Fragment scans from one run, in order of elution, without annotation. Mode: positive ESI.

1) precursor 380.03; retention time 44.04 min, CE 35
311.99=100
310.97=42
310.00=14
313.08=12

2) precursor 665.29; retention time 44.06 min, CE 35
633.14=100
647.11=38
493.97=31
634.15=27
605.13=25
508.06=20
476.14=13
615.16=12
450.27=11
495.16=8
629.09=8
573.18=7
606.23=7
509.08=6
648.22=5
589.07=5
477.22=5
616.18=5
646.37=4
597.26=4
451.26=3

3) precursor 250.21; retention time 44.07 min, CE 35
173.02=100
115.00=31
117.02=12
174.07=9
175.01=8
101.08=6
231.04=6

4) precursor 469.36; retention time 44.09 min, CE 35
452.34=100
235.32=75
451.12=64
453.22=55
423.01=43
425.09=40
426.89=37
381.97=35
407.08=33
397.17=29
454.22=27
297.19=26
458.75=25
459.82=23
357.13=21
429.02=21
433.09=21
411.40=19
421.47=18
460.78=18
439.10=17
450.02=15

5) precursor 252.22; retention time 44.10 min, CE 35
207.10=100
208.11=9

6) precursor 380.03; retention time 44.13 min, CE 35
311.97=100
310.97=41
310.00=20
313.04=10

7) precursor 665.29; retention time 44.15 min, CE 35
633.16=100
647.13=80
493.98=35
634.18=31
605.13=26
508.17=18
615.17=12
476.25=12
450.25=11
606.17=10
573.28=9
495.02=8
629.09=7
648.27=6
477.15=5
509.24=5
589.17=5
616.22=4
451.31=4
646.02=3

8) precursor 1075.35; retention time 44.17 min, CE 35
1057.07=100
339.20=71
1045.20=52
357.12=39
827.13=29
1031.25=27
1057.99=27
501.28=26
913.11=23
695.10=22
1040.52=21
779.05=21
1009.14=21
665.28=19
796.97=19
327.25=18
810.65=18
1044.44=17
457.25=15
503.09=15
943.09=15
489.17=14

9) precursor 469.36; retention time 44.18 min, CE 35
452.50=100
453.33=77
451.20=68
427.28=47
297.18=43
235.16=42
459.95=33
444.36=29
397.12=29
380.07=27
425.25=24
423.15=24
440.17=23
458.85=23
454.32=22
407.38=22
439.06=21
450.37=20
433.12=19
437.72=18
314.94=17
323.16=16

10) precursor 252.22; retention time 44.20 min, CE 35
207.07=100
208.18=9
174.97=5

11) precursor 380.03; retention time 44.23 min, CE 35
311.99=100
311.00=39
309.97=15
312.99=11

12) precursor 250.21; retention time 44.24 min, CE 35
173.04=100
114.93=33
117.01=11
174.10=10
174.98=7
101.02=6
230.95=5

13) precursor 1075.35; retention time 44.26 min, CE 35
1045.07=100
1057.19=92
339.13=72
357.21=50
489.24=30
327.13=29
796.92=28
1027.01=27
808.85=27
1031.15=27
575.08=23
1058.11=22
485.24=21
1062.85=20
335.36=18
340.21=18
761.01=18
972.79=17
826.94=17
695.00=17
543.24=17
898.39=17

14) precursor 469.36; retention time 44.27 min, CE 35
452.15=100
451.11=83
452.80=67
450.05=65
381.99=62
427.27=60
297.11=55
453.56=47
425.18=43
460.29=41
422.32=39
454.44=35
380.41=34
424.31=33
459.28=33
372.56=28
407.29=28
423.33=26
385.27=25
433.25=25
402.07=24
233.45=23

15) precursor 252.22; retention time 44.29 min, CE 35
207.07=100
208.06=7
175.06=4

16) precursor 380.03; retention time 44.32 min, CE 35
311.91=100
310.95=39
309.95=23
313.01=12

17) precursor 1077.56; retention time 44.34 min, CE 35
615.15=100
764.98=61
439.31=41
597.36=37
782.66=30
1057.96=28
1059.46=26
1014.49=26
421.38=24
457.27=23
357.23=23
1045.32=23
1057.26=22
339.02=20
719.49=20
632.62=19
810.14=17
926.88=16
944.46=15
945.17=13
1046.06=12
798.09=12

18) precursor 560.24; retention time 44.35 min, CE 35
378.76=100
361.16=74
363.07=47
216.92=24
378.06=11
342.96=7
474.35=5
198.88=5
379.94=5
472.25=4
234.68=4
325.15=4
525.21=3

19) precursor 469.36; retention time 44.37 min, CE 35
452.31=100
381.30=98
451.07=94
460.19=91
439.22=41
235.20=37
453.28=32
422.56=31
444.20=30
315.09=28
380.45=28
297.10=27
450.19=24
427.11=24
459.27=21
344.44=19
372.11=18
428.02=17
425.10=16
385.27=16
454.22=15
423.31=15

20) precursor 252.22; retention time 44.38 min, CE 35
207.10=100
208.20=9
175.13=5

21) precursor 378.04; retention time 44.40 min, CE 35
309.97=100
309.25=30
310.93=14
307.96=5

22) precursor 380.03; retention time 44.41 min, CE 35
311.94=100
310.97=40
309.98=26
312.92=11

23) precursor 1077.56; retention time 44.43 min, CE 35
615.22=100
765.14=47
597.29=36
457.21=31
439.34=29
1057.15=27
764.52=24
810.61=23
421.33=23
944.48=23
719.21=22
632.90=21
579.14=17
570.94=15
1059.12=14
1047.48=14
827.10=13
1058.06=13
782.75=13
339.12=13
1044.87=13
616.07=11

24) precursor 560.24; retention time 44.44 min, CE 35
378.73=100
361.15=61
363.05=49
216.98=19
474.34=15
342.85=7
471.85=7
541.14=6
462.45=5
524.97=5
380.69=5
379.47=4
472.62=4
345.10=4
465.19=4
234.96=4
325.10=4
198.71=4

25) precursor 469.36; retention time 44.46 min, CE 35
235.20=100
460.30=85
451.05=67
452.39=47
453.42=46
381.36=42
454.62=41
380.70=39
423.05=38
297.11=36
426.21=34
237.19=28
427.09=28
344.61=27
439.14=27
357.34=27
415.13=24
372.94=24
315.06=23
382.18=21
425.24=21
387.02=19

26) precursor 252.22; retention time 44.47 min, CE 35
207.07=100
208.23=9
175.14=4

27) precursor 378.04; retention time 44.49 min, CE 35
309.93=100
309.13=21
310.90=12
307.94=4

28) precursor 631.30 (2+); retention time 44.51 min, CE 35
476.99=100
557.94=54
550.15=40
953.01=37
468.00=22
776.99=21
790.98=18
386.92=17
469.00=13
615.02=12
395.88=12
299.08=7
597.14=6
290.21=6
381.09=6
549.53=6
379.93=5
461.78=5
477.70=4
954.06=4
388.81=3
758.97=3

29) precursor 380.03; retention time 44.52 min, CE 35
311.97=100
310.99=43
309.96=16
312.95=12

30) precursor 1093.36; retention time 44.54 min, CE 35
1073.30=100
1069.13=36
943.09=29
1061.23=25
732.92=20
1055.32=20
1076.22=20
1010.33=19
1042.94=18
993.77=15
589.25=15
801.31=15
849.59=14
917.82=13
970.72=12
782.93=12
830.17=12
831.47=12
977.43=11
597.27=11
896.04=11
1066.31=11

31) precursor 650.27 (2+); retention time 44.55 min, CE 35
541.02=100
480.97=83
991.37=65
577.32=49
1153.22=47
553.48=45
526.11=44
568.47=41
399.40=31
1135.20=29
632.45=27
496.30=26
1154.32=25
992.27=25
408.24=25
523.08=24
597.07=23
797.27=23
497.25=16
619.16=16
562.20=15
815.35=14

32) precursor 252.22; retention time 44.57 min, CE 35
207.06=100
208.11=8

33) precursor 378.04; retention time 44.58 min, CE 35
310.01=100
309.18=20
311.07=11
308.05=4

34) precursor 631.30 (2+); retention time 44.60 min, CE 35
476.95=100
557.93=48
549.92=45
953.06=39
467.89=24
777.02=22
790.92=16
468.92=14
387.00=14
615.08=12
395.89=8
379.94=7
299.05=6
290.19=6
381.00=5
462.06=5
597.00=5
309.10=5
388.81=4
759.19=4
954.11=3
378.10=3

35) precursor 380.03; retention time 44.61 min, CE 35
311.97=100
311.02=44
310.00=16
313.11=13

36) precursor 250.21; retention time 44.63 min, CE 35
172.96=100
115.01=35
117.10=13
174.04=9
174.93=8
231.04=4
100.96=4

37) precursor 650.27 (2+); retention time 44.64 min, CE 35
540.94=100
1153.31=65
481.04=63
577.41=51
568.39=48
553.42=45
991.25=44
1154.21=39
399.32=33
1135.30=31
619.22=26
408.34=25
992.20=24
597.13=22
523.08=21
1019.13=19
1155.24=19
538.13=19
482.17=18
797.18=18
569.48=18
815.19=16

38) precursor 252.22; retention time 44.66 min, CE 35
207.10=100
208.11=10
175.07=5

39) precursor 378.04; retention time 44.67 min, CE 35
310.00=100
309.18=22
310.96=13
308.10=6

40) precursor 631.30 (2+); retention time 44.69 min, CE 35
477.01=100
549.87=80
952.99=74
777.08=73
467.90=67
557.96=51
387.04=45
615.10=35
468.93=32
290.14=18
791.13=17
299.12=14
395.84=14
388.94=13
592.08=10
379.93=10
381.01=9
596.97=9
305.06=9
461.80=9
758.91=8
540.85=8

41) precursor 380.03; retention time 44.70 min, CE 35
311.95=100
310.91=43
309.93=15
312.88=13

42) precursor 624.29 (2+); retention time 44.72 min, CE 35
477.08=100
542.99=92
467.87=31
386.91=29
557.98=29
395.83=22
952.99=15
299.12=13
790.99=12
380.06=10
597.07=6
388.71=5
290.12=5
777.24=5
558.69=4
468.77=4
579.14=4
453.23=4
458.99=4
387.60=4

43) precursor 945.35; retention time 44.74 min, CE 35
667.04=100
600.81=42
915.06=35
697.33=30
419.28=29
913.26=23
583.10=21
927.19=21
353.22=19
407.16=19
323.25=18
565.17=18
649.31=17
861.30=17
442.97=16
895.10=16
926.25=16
681.12=14
879.23=14
679.01=13
925.30=12
604.88=12

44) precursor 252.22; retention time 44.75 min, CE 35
207.09=100
208.15=12
175.04=5

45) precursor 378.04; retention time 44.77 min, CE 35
309.91=100
309.13=23
310.91=13
307.93=4

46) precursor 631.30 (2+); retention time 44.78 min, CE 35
467.86=100
777.08=91
549.84=82
476.91=79
953.04=69
387.04=64
468.82=46
557.88=46
615.02=36
791.03=29
395.94=26
299.08=24
461.89=23
591.95=22
290.15=19
759.08=17
596.96=16
379.95=15
381.14=13
540.77=13
304.98=11
523.09=10

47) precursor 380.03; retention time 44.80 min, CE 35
311.97=100
311.00=45
309.97=22
313.00=11

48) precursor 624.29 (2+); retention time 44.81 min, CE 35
477.04=100
543.02=85
557.89=29
467.94=28
386.95=23
395.95=15
953.06=13
791.02=10
299.14=9
379.96=8
388.77=7
777.07=6
290.28=6
308.04=5
461.75=4
597.13=4
387.67=3
759.14=3
558.58=3

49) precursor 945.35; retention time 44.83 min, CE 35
667.10=100
927.05=44
601.09=37
926.00=35
915.11=28
925.31=24
407.05=24
583.28=24
697.23=22
914.33=20
897.17=20
879.08=20
365.14=19
909.14=18
353.16=17
681.06=15
367.14=15
649.22=15
443.21=14
861.20=14
419.23=13
605.09=13

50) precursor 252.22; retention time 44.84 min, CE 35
207.06=100
208.12=11

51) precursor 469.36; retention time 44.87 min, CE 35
452.31=100
306.09=87
235.26=70
357.09=69
451.24=59
450.26=47
305.12=43
151.21=40
425.08=37
152.21=35
427.18=34
382.45=31
158.99=27
297.14=26
288.07=25
453.31=25
424.16=21
315.14=20
439.15=20
289.08=19
381.20=19
459.25=18

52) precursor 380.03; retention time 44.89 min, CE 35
311.96=100
311.00=42
309.97=16
312.95=12

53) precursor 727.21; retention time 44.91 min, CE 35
520.88=100
327.11=85
515.11=83
303.12=78
532.96=74
345.07=48
551.02=29
369.12=23
411.24=21
485.00=18
503.13=15
383.07=14
467.03=12
709.01=12
497.13=12
393.19=10
673.07=9
691.15=7
382.42=6
637.14=6
365.06=5
654.93=5

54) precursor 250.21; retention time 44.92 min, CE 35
173.04=100
114.96=29
117.11=12
174.00=9
174.98=7
101.03=6
230.99=5

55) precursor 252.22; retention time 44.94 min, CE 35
207.06=100
208.14=9

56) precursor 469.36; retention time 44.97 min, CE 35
235.30=100
452.35=56
451.20=46
425.25=37
159.22=34
460.09=32
357.18=29
381.83=27
444.00=22
381.07=22
259.32=16
424.39=16
297.20=16
432.32=15
422.93=13
314.91=13
450.19=12
407.72=12
427.69=12
406.56=12
237.06=12
458.84=12

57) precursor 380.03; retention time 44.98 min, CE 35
311.96=100
311.12=62
309.98=16
313.02=14

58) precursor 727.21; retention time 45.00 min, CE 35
327.08=100
520.89=97
303.11=81
515.02=71
533.05=71
382.85=69
345.12=46
550.90=39
544.64=35
365.01=22
503.16=22
411.25=22
484.99=19
369.17=19
673.01=17
346.90=15
467.12=15
393.10=12
709.11=11
497.11=9
691.04=9
708.30=8

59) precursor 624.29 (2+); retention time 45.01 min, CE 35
467.92=100
476.92=83
542.80=77
386.94=43
396.00=35
388.91=34
953.07=33
379.82=32
290.14=28
606.38=27
607.41=26
604.39=22
605.17=20
299.07=19
777.26=18
440.15=17
597.05=15
295.16=14
459.12=14
437.85=14
579.37=14
470.87=13

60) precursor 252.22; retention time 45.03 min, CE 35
207.04=100
208.09=9
175.06=4

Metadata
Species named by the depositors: Lotus japonicus
MS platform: LTQ-FT (Thermo Fisher Scientific)
Run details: organism: Lotus japonicus; tissue: stem; ecotype: MG-20
Title: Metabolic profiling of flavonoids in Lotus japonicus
